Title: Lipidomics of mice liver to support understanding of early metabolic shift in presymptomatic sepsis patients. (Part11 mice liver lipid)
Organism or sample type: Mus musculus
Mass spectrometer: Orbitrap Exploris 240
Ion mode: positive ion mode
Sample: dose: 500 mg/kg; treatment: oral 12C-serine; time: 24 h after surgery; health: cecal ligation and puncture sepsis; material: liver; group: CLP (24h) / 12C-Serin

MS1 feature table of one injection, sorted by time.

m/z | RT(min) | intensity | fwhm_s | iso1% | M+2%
1329.481 | 13.44 | 1.4e5 | 5 | - | -
1055.182 | 13.45 | 3.5e5 | 7 | - | -
767.288 | 13.45 | 2.8e5 | 5 | - | -
1078.799 | 13.45 | 2.7e5 | 5 | - | -
911.677 | 13.45 | 2.7e5 | 5 | - | -
892.335 | 13.45 | 2.5e5 | 5 | - | -
882.324 | 13.45 | 2.4e5 | 4 | 75 | -
1079.002 | 13.45 | 2.3e5 | 5 | - | -
1343.742 | 13.45 | 2.2e5 | 5 | - | -
849.272 | 13.45 | 1.5e5 | 5 | 74 | -
288.922 | 13.46 | 5.3e5 | 23 | - | -
792.023 | 13.46 | 3.3e5 | 4 | - | -
1102.017 | 13.46 | 3.0e5 | 5 | - | -
1090.410 | 13.46 | 3.0e5 | 4 | - | -
1090.208 | 13.46 | 3.0e5 | 6 | - | -
774.636 | 13.46 | 2.4e5 | 7 | - | -
1328.980 | 13.46 | 2.3e5 | 5 | - | -
901.839 | 13.46 | 2.2e5 | 7 | - | -
892.166 | 13.46 | 2.2e5 | 5 | - | -
921.185 | 13.46 | 2.1e5 | 5 | - | -
1078.199 | 13.46 | 2.0e5 | 7 | - | -
1343.492 | 13.46 | 1.6e5 | 5 | 97 | -
848.271 | 13.46 | 1.6e5 | 5 | - | -
784.015 | 13.46 | 1.5e5 | 3 | - | -
786.307 | 13.47 | 6.5e5 | 3 | 72 | 51
368.425 | 13.47 | 3.5e5 | 27 | 30 | -
1101.818 | 13.47 | 3.3e5 | 5 | - | -
1066.992 | 13.47 | 3.3e5 | 5 | - | -
911.512 | 13.47 | 2.8e5 | 4 | - | -
1090.008 | 13.47 | 2.8e5 | 5 | - | -
775.437 | 13.47 | 2.7e5 | 3 | - | -
580.567 | 13.47 | 2.6e5 | 3 | - | -
783.730 | 13.47 | 2.4e5 | 4 | - | -
1113.826 | 13.47 | 2.2e5 | 4 | - | -
606.582 | 13.47 | 2.1e5 | 4 | - | -
1089.807 | 13.47 | 2.0e5 | 4 | - | -
1055.784 | 13.47 | 1.9e5 | 5 | - | -
800.455 | 13.47 | 1.8e5 | 4 | - | -
1372.514 | 13.47 | 1.8e5 | 3 | - | -
901.669 | 13.47 | 1.7e5 | 7 | - | -
921.020 | 13.47 | 1.7e5 | 4 | 104 | -
1387.272 | 13.47 | 1.6e5 | 5 | - | -
1090.611 | 13.47 | 1.5e5 | 5 | - | -
702.532 | 13.47 | 1.5e5 | 5 | - | -
1125.433 | 13.47 | 1.5e5 | 4 | - | -
1043.373 | 13.47 | 1.4e5 | 5 | - | -
1372.762 | 13.47 | 1.3e5 | 4 | - | -
1013.268 | 13.49 | 1.1e6 | 4 | 87 | 49
1012.267 | 13.49 | 1.0e6 | 4 | - | -
1026.283 | 13.49 | 6.6e5 | 4 | 70 | 75
991.189 | 13.49 | 5.4e5 | 3 | 55 | 31
990.185 | 13.49 | 4.8e5 | 4 | - | -
989.185 | 13.49 | 4.4e5 | 3 | - | -
1005.166 | 13.49 | 4.0e5 | 4 | 83 | 86
783.873 | 13.49 | 3.5e5 | 5 | - | -
1101.615 | 13.49 | 2.8e5 | 4 | - | -
1125.033 | 13.49 | 2.7e5 | 4 | - | -
1113.625 | 13.49 | 2.7e5 | 4 | - | -
792.165 | 13.49 | 2.7e5 | 3 | - | -
1136.842 | 13.49 | 2.5e5 | 4 | - | -
1113.425 | 13.49 | 2.4e5 | 3 | - | -
602.549 | 13.49 | 2.2e5 | 3 | - | -
1358.004 | 13.49 | 1.9e5 | 5 | - | -
800.312 | 13.49 | 1.8e5 | 5 | - | -
967.210 | 13.49 | 1.7e5 | 3 | 96 | 106
1164.282 | 13.49 | 1.6e5 | 3 | - | -
628.565 | 13.49 | 1.5e5 | 3 | - | -
817.040 | 13.49 | 1.5e5 | 5 | - | -
800.742 | 13.49 | 1.5e5 | 5 | - | -
1163.284 | 13.49 | 1.3e5 | 3 | - | -
940.200 | 13.49 | 1.3e5 | 3 | 140 | -
808.601 | 13.50 | 3.4e5 | 4 | - | -
808.749 | 13.50 | 3.3e5 | 5 | - | -
1124.833 | 13.50 | 2.6e5 | 4 | - | -
1125.234 | 13.50 | 2.5e5 | 3 | - | -
475.415 | 13.50 | 2.5e5 | 7 | - | -
959.880 | 13.50 | 2.2e5 | 3 | - | -
816.897 | 13.50 | 2.1e5 | 3 | - | -
1136.439 | 13.50 | 2.1e5 | 3 | - | -
1148.651 | 13.50 | 1.7e5 | 4 | - | -
950.206 | 13.50 | 1.7e5 | 5 | 112 | -
1148.450 | 13.50 | 1.6e5 | 4 | - | -
930.526 | 13.50 | 1.3e5 | 4 | 190 | -
921.519 | 13.50 | 1.3e5 | 4 | - | -
1177.291 | 13.50 | 1.3e5 | 5 | - | -
824.654 | 13.51 | 3.6e5 | 6 | 52 | -
590.551 | 13.51 | 3.5e5 | 8 | 43 | -
1148.251 | 13.51 | 2.4e5 | 3 | - | -
1124.632 | 13.51 | 2.0e5 | 3 | - | -
817.187 | 13.51 | 2.0e5 | 5 | - | -
930.691 | 13.51 | 1.8e5 | 5 | 174 | -
959.714 | 13.51 | 1.4e5 | 4 | 135 | -
629.512 | 13.52 | 5.5e5 | 4 | 48 | -
576.535 | 13.52 | 5.3e5 | 6 | 47 | -
624.556 | 13.52 | 4.6e5 | 5 | 45 | -
645.486 | 13.52 | 2.7e5 | 4 | 36 | -
1171.268 | 13.52 | 1.9e5 | 3 | - | -
825.329 | 13.52 | 1.8e5 | 3 | 106 | -
1113.223 | 13.52 | 1.7e5 | 5 | - | -
1183.076 | 13.52 | 1.7e5 | 3 | - | -
